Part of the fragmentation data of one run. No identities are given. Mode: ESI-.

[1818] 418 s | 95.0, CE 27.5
94.2 16
94.9 100

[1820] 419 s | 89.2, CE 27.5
88.1 9
88.9 100

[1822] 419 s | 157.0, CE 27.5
95.0 1
110.8 4
112.1 1
113.0 6
128.0 1
139.0 9
157.0 100

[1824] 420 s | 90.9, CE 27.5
59.0 6
70.9 9
89.0 3
91.0 100

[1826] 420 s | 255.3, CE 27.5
167.0 5
211.0 7
212.0 7
223.1 3
232.8 2
233.5 5
235.8 7
236.9 100
238.1 4
246.0 5
246.8 7
255.0 18

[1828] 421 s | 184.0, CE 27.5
64.4 3
89.0 68
95.2 2
97.0 19
98.0 2
110.9 8
113.1 4
123.0 5
124.9 12
127.3 3
137.1 8
139.0 100
139.8 18
141.0 16
154.0 2
155.0 4
165.1 61
167.2 5
167.9 3
169.3 7

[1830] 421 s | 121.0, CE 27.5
77.1 4
93.0 2
121.0 100

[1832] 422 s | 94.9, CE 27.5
77.0 1
95.0 100

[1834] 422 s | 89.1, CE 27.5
70.8 1
89.0 100

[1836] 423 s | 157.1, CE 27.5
111.0 1
112.0 2
112.8 4
125.0 1
138.9 3
140.1 1
147.0 1
157.0 100

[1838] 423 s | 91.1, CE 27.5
58.9 6
60.9 1
70.9 7
89.0 4
90.9 100

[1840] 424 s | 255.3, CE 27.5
113.1 3
167.2 3
173.1 2
181.1 3
193.3 9
211.1 9
218.0 3
226.1 2
232.5 3
234.0 4
236.0 21
236.9 100
238.0 15
241.2 3
245.8 18
246.8 12
255.1 28

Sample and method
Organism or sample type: Rattus norvegicus
Instrument: Thermo Q Exactive Orbitrap
Material: brain tissue
Method: negative mode, reversed phase C18-PFP
Sample: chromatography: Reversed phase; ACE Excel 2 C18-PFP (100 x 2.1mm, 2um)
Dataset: Cocaine administration and withdrawal
Repository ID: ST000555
